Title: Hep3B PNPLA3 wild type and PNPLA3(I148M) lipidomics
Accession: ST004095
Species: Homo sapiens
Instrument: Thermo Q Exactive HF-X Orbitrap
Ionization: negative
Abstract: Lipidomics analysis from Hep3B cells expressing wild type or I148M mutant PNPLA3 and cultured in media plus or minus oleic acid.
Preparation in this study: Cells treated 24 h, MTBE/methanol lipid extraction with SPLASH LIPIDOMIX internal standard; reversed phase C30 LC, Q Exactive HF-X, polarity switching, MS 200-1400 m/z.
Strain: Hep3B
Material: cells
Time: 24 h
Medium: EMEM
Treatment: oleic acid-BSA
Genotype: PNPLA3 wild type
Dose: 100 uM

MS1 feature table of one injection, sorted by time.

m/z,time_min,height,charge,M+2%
297.2433,10.25,4.7e4,-,-
872.4672,10.26,1.5e5,-,-
986.5345,10.26,1.1e5,-,-
791.5446,10.26,1.1e5,-,-
1500.0036,10.26,8.9e4,1,-
920.5530,10.26,7.6e4,-,-
527.4664,10.26,5.9e4,-,-
702.5083,10.28,7.6e4,-,-
1568.0681,10.29,1.2e5,1,-
674.4763,10.29,9.6e4,-,-
1542.0535,10.29,9.2e4,-,-
243.1600,10.29,6.2e4,-,-
815.5072,10.31,1.8e5,-,-
899.4856,10.31,1.8e5,-,-
966.4711,10.31,1.2e5,-,-
708.5183,10.31,1.1e5,-,-
960.4546,10.31,9.5e4,-,-
482.3361,10.31,6.1e4,-,-
883.4905,10.31,5.7e4,-,-
1526.0232,10.34,2.8e5,1,51
892.4653,10.34,2.1e5,1,-
1511.0309,10.34,1.1e5,1,-
764.6034,10.34,9.2e4,-,-
898.4827,10.35,2.5e5,-,-
735.5818,10.35,2.3e5,1,-
756.4093,10.35,1.3e5,-,-
816.5098,10.35,1.1e5,-,-
221.1543,10.35,9.8e4,-,-
876.4962,10.35,9.7e4,-,-
715.6123,10.35,9.2e4,-,-
1537.0477,10.37,2.6e5,1,51
815.6518,10.37,2.5e5,1,-
743.6333,10.37,9.0e4,-,-
1094.6835,10.38,2.8e5,1,-
508.4729,10.38,2.3e5,-,-
951.5230,10.38,1.8e5,-,-
571.4692,10.38,1.7e5,1,-
544.4502,10.38,1.4e5,-,-
712.6566,10.38,9.5e4,-,-
795.5883,10.40,2.7e5,1,-
713.4960,10.40,2.1e5,-,-
241.9959,10.40,1.2e5,-,-
220.8770,10.40,6.6e4,-,-
700.4934,10.41,1.6e5,-,-
847.5344,10.43,3.1e5,-,-
1458.1478,10.43,2.7e5,1,60
760.5590,10.43,1.3e5,-,-
953.5360,10.43,1.2e5,-,-
908.6235,10.43,1.1e5,-,-
228.9054,10.43,9.8e4,-,-
297.1622,10.43,7.2e4,-,-
859.5872,10.44,2.7e5,-,-
909.5514,10.44,2.4e5,1,-
411.3842,10.44,1.3e5,-,-
774.9460,10.44,1.3e5,-,-
212.9104,10.44,1.0e5,-,-
742.6328,10.46,2.0e5,-,-
271.0160,10.46,1.8e5,-,-
971.4779,10.46,1.4e5,-,-
977.4957,10.46,1.3e5,-,-
226.9780,10.47,3.8e5,-,-
383.3530,10.47,3.3e5,-,-
773.4040,10.47,1.6e5,-,-
774.1309,10.47,1.6e5,-,-
796.5145,10.47,1.3e5,-,-
1570.0541,10.49,2.3e5,1,-
743.5947,10.49,2.1e5,1,-
727.6002,10.49,2.1e5,1,-
823.6232,10.49,1.8e5,-,-
222.8778,10.49,1.6e5,-,-
887.5143,10.49,1.4e5,-,-
214.4788,10.50,3.6e5,-,-
701.5842,10.50,3.5e5,1,-
763.6008,10.50,3.1e5,-,-
829.5926,10.50,1.5e5,-,-
699.6167,10.50,1.1e5,-,-
860.5882,10.51,1.1e5,-,-
794.5570,10.51,1.1e5,-,-
762.5348,10.53,2.5e5,-,-
780.8587,10.53,2.0e5,-,-
425.4000,10.53,1.6e5,-,-
768.2928,10.54,1.9e5,-,-
1544.0845,10.54,1.7e5,1,-
481.4625,10.54,1.2e5,-,-
897.5502,10.56,3.5e5,-,-
741.6470,10.56,3.3e5,-,-
747.9543,10.57,2.8e5,1,-
700.4923,10.57,1.9e5,-,-
831.5283,10.57,1.7e5,-,-
302.8278,10.57,1.1e5,-,-
798.5405,10.57,9.8e4,-,-
747.2005,10.59,3.2e5,1,-
1518.1199,10.59,2.6e5,1,-
737.5374,10.59,1.9e5,1,-
764.5554,10.59,1.6e5,-,-
688.4954,10.59,1.3e5,-,-
732.6256,10.60,1.9e5,-,-
861.5454,10.60,1.8e5,1,-
945.5110,10.60,1.6e5,-,-
1512.0913,10.60,1.3e5,-,-
753.5921,10.62,1.2e5,-,-
835.5330,10.62,1.1e5,-,-
534.4889,10.63,3.7e5,1,-
236.1050,10.63,9.0e4,-,-
570.4656,10.65,1.4e5,-,-
1587.1081,10.65,1.0e5,-,-
833.6033,10.65,9.9e4,-,-
1025.2538,10.66,1.1e5,-,-
820.5713,10.66,1.1e5,-,-
1027.2536,10.66,7.4e4,-,-
221.1543,10.66,5.7e4,-,-
1553.1244,10.68,1.8e5,1,-
844.5966,10.69,9.5e4,-,-
344.9787,10.69,7.2e4,-,-
212.8812,10.69,6.0e4,-,-
918.5484,10.71,3.5e5,1,20
473.2824,10.71,3.4e5,-,-
597.4854,10.71,1.6e5,-,-
982.5642,10.71,1.1e5,-,-
986.5357,10.71,7.9e4,-,-
764.6056,10.71,6.1e4,-,-
815.6505,10.72,3.4e5,1,-
264.9344,10.72,2.0e5,-,-
232.9863,10.72,1.3e5,-,-
831.6480,10.72,1.3e5,1,-
699.6158,10.72,1.2e5,-,-
297.1622,10.72,1.1e5,-,-
267.0098,10.72,8.9e4,-,-
730.5809,10.72,7.2e4,-,-
795.5188,10.74,3.5e5,-,-
849.5662,10.74,3.4e5,-,-
325.1842,10.74,2.9e5,-,-
823.5494,10.74,2.2e5,-,-
479.3515,10.74,2.2e5,-,-
748.5269,10.74,1.8e5,-,-
721.5861,10.74,1.4e5,-,-
977.7670,10.74,1.2e5,-,-
411.3479,10.74,1.2e5,-,-
868.5722,10.74,1.0e5,-,-
316.9476,10.74,9.7e4,-,-
519.3470,10.74,8.8e4,-,-
210.8835,10.74,7.5e4,-,-
851.5148,10.74,7.3e4,-,-
867.5419,10.74,6.0e4,-,-
806.5373,10.75,3.8e5,1,-
475.3600,10.75,3.8e5,1,-
561.2277,10.75,3.8e5,-,-
557.2285,10.75,3.3e5,-,-
562.2288,10.75,3.2e5,-,-
433.3298,10.75,2.3e5,-,-
914.5766,10.75,1.7e5,1,-
723.6204,10.75,1.7e5,-,-
553.3374,10.75,1.6e5,-,-
742.6325,10.75,1.6e5,-,-
711.6531,10.75,1.4e5,-,-
411.3844,10.75,1.4e5,-,-
686.4828,10.75,1.3e5,-,-
315.2537,10.75,1.2e5,-,-
545.3465,10.75,1.0e5,-,-
700.6222,10.75,9.8e4,-,-
714.5012,10.75,9.3e4,-,-
421.2266,10.75,8.7e4,-,-
737.5790,10.75,7.4e4,-,-
472.3477,10.75,7.4e4,-,-
781.6319,10.77,2.4e5,-,-
559.2273,10.77,2.1e5,-,-
511.3260,10.77,2.0e5,-,-
1556.0897,10.77,1.5e5,1,-
339.1997,10.77,1.4e5,-,-
242.1759,10.77,1.3e5,-,-
397.3683,10.77,1.3e5,-,-
206.9722,10.77,1.2e5,-,-
230.9556,10.77,8.5e4,-,-
531.3500,10.78,3.4e5,1,-
732.4975,10.78,2.9e5,-,-
747.5227,10.78,2.7e5,-,-
1453.0960,10.78,2.1e5,1,46
453.4312,10.78,1.8e5,-,-
709.4826,10.78,1.5e5,-,-
483.4418,10.78,1.5e5,-,-
242.9433,10.78,1.4e5,-,-
821.5314,10.78,1.2e5,-,-
530.3535,10.78,1.1e5,-,-
467.4470,10.78,1.1e5,-,-
313.2386,10.78,9.5e4,-,-
329.2330,10.78,9.5e4,-,-
265.1479,10.78,9.4e4,-,-
722.6168,10.80,3.4e5,-,-
659.4660,10.80,3.3e5,-,-
886.5542,10.80,3.0e5,-,-
1456.0586,10.80,2.6e5,1,53
455.4105,10.80,2.0e5,-,-
504.3546,10.80,1.8e5,-,-
474.2860,10.80,1.4e5,-,-
1026.2550,10.80,1.4e5,-,-
606.5111,10.80,1.3e5,-,-
886.5064,10.80,1.1e5,-,-
480.3549,10.80,9.5e4,-,-
850.6179,10.80,9.1e4,-,-
326.1877,10.80,7.7e4,-,-
